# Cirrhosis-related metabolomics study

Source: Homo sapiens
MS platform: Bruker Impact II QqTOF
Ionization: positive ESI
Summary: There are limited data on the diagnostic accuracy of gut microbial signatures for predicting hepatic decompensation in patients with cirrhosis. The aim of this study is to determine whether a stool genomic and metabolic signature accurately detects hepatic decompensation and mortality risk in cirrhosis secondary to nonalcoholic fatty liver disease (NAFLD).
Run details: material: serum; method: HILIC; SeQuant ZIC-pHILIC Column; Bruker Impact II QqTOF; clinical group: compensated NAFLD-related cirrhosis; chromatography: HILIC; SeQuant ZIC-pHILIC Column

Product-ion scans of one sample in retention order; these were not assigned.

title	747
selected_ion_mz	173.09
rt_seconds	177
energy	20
67.06=1.00

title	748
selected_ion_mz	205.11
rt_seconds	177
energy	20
185.14=0.42 | 169.09=0.58 | 123.09=1.00 | 110.06=0.67 | 101.06=0.72 | 95.09=0.69

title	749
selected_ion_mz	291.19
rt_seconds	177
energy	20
187.10=0.30 | 169.09=0.53 | 167.08=0.10 | 151.08=0.55 | 141.10=0.10 | 124.09=0.11 | 123.09=1.00 | 121.07=0.10
95.09=0.25 | 81.07=0.15

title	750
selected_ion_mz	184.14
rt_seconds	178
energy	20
123.09=0.66 | 95.09=0.34 | 89.06=1.00

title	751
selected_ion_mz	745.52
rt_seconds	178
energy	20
191.13=0.35 | 177.12=0.26 | 147.11=0.48 | 133.09=0.86 | 131.11=0.18 | 117.10=0.21 | 103.08=0.69 | 101.10=0.20
101.06=0.21 | 89.06=1.00

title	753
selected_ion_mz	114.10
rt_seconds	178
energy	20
114.10=1.00 | 114.07=0.09 | 79.06=0.09 | 69.07=0.10

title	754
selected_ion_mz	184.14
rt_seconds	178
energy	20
123.08=0.46 | 89.06=1.00 | 81.07=0.31

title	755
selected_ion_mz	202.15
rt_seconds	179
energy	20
185.14=0.14 | 184.14=1.00 | 156.14=0.19 | 123.09=0.25 | 107.09=0.17 | 97.11=0.15 | 95.09=0.14 | 83.09=0.15
81.07=0.15 | 79.06=0.22

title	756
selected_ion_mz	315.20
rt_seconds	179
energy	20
315.20=1.00 | 297.19=0.12 | 151.12=0.15 | 143.09=0.11 | 129.08=0.21 | 107.05=0.18 | 99.08=0.19 | 91.06=0.20
87.05=0.13 | 71.09=0.15

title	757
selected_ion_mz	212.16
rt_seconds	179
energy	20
196.13=0.04 | 195.13=0.39 | 177.12=0.06 | 151.10=0.05 | 134.10=0.03 | 133.09=0.38 | 107.07=0.08 | 97.07=0.03
90.07=0.04 | 89.06=1.00

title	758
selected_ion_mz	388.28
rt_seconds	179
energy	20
335.23=0.88 | 317.22=0.53 | 173.09=0.49 | 155.08=1.00 | 137.06=0.81 | 129.06=0.27 | 111.05=0.42 | 109.07=0.41
101.06=0.29 | 89.06=0.29

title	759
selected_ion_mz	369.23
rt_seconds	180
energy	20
351.23=1.00 | 333.21=0.58 | 315.20=0.49 | 301.22=0.57 | 203.15=0.55 | 115.04=0.42 | 109.07=0.67 | 99.08=0.57
87.05=0.48 | 71.09=0.87
